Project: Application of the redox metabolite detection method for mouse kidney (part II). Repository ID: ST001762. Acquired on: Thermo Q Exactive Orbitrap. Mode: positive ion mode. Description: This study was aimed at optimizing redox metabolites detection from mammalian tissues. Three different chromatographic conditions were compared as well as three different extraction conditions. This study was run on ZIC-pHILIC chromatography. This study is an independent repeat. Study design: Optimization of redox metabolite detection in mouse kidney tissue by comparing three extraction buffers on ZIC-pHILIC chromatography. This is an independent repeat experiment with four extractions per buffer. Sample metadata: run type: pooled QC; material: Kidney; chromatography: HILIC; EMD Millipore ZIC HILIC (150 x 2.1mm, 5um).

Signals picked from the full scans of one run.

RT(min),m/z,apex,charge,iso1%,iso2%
15.49,476.198,3.0e4,-,-,-
15.49,154.123,2.7e4,-,-,-
15.52,132.077,4.7e4,-,-,-
15.52,121.065,3.1e4,-,-,-
15.52,160.133,2.8e4,-,-,-
15.52,218.936,2.7e4,-,-,-
15.54,102.013,2.9e4,-,-,-
15.54,144.102,2.8e4,-,-,-
15.59,252.123,3.5e4,-,-,-
15.74,139.050,6.2e4,-,-,-
15.74,145.985,3.3e4,-,-,-
15.74,118.068,3.3e4,-,-,-
15.77,550.217,3.1e4,-,-,-
15.77,193.122,3.0e4,-,-,-
15.77,612.182,2.9e4,-,-,-
15.77,181.122,2.8e4,-,-,-
15.79,178.903,5.1e4,-,-,-
15.79,304.937,2.9e4,-,-,-
15.79,280.983,2.7e4,-,-,-
15.82,278.269,3.6e4,-,-,-
15.82,269.004,3.2e4,-,-,-
15.82,204.123,2.7e4,-,-,-
15.84,160.181,2.9e4,-,-,-
15.84,685.203,2.9e4,-,-,-
15.89,260.912,2.9e4,-,-,-
15.89,218.936,2.8e4,-,-,-
15.92,247.166,3.3e4,-,-,-
15.92,193.158,2.7e4,-,-,-
15.94,170.925,3.2e4,-,-,-
15.97,229.199,4.2e4,-,-,-
15.97,280.104,3.8e4,-,-,-
15.97,268.104,3.7e4,-,-,-
15.99,234.134,3.0e4,-,-,-
15.99,257.247,3.0e4,-,-,-
15.99,204.087,2.9e4,-,-,-
15.99,312.890,2.7e4,-,-,-
16.02,173.153,2.6e4,-,-,-
16.04,258.110,2.1e5,-,-,-
16.04,162.112,1.2e5,-,-,-
16.04,170.093,3.5e4,-,-,-
16.04,160.133,3.1e4,-,-,-
16.07,74.098,3.5e4,-,-,-
16.12,499.205,3.5e4,-,-,-
16.14,142.086,3.0e4,-,-,-
16.22,332.162,2.8e4,-,-,-
16.22,256.165,2.7e4,-,-,-
16.24,284.149,4.0e4,-,-,-
16.24,147.080,3.5e4,-,-,-
16.24,339.131,2.7e4,-,-,-
16.27,236.164,2.7e4,-,-,-
16.32,374.857,3.3e4,-,-,-
16.32,121.101,3.3e4,-,-,-
16.34,332.999,3.1e4,-,-,-
16.39,137.984,3.5e4,-,-,-
16.42,209.165,2.9e4,-,-,-
16.42,496.810,2.6e4,-,-,-
16.44,120.102,7.2e4,-,-,-
16.52,274.893,2.6e4,-,-,-
16.54,304.899,2.9e4,-,-,-
16.59,305.251,2.7e4,-,-,-
16.67,413.884,3.7e4,-,-,-
16.67,304.937,2.7e4,-,-,-
16.74,162.112,7.8e4,-,-,-
16.74,376.900,2.9e4,-,-,-
16.77,217.191,3.2e4,-,-,-
16.77,332.999,2.7e4,-,-,-
16.79,168.123,3.4e4,-,-,-
16.79,379.900,3.2e4,-,-,-
16.79,98.096,3.0e4,-,-,-
16.82,335.945,3.4e4,-,-,-
16.89,476.198,3.0e4,-,-,-
16.89,347.966,2.9e4,-,-,-
16.89,343.295,2.7e4,-,-,-
16.92,116.002,3.7e4,-,-,-
16.92,237.169,2.7e4,-,-,-
16.97,448.363,4.5e4,-,-,-
16.97,196.105,3.0e4,-,-,-
16.97,390.877,3.0e4,-,-,-
16.97,173.153,3.0e4,-,-,-
16.99,125.107,3.2e4,-,-,-
17.02,173.117,3.0e4,-,-,-
17.07,612.182,3.1e4,-,-,-
17.07,434.832,3.0e4,-,-,-
17.07,432.887,2.7e4,-,-,-
17.09,74.099,3.4e4,-,-,-
17.09,160.133,2.9e4,-,-,-
17.12,375.937,1.1e5,-,-,-
17.12,252.123,2.9e4,-,-,-
17.14,285.200,3.7e4,-,-,-
17.14,165.055,3.3e4,-,-,-
17.14,189.123,3.3e4,-,-,-
17.14,165.091,2.9e4,-,-,-
17.17,274.959,4.3e4,-,-,-
17.17,352.909,3.4e4,-,-,-
17.17,234.967,3.3e4,-,-,-
17.19,189.148,3.0e4,-,-,-
17.22,362.207,2.7e4,-,-,-
17.24,140.107,2.7e4,-,-,-
17.27,390.867,3.8e4,-,-,-
17.27,300.201,2.8e4,-,-,-
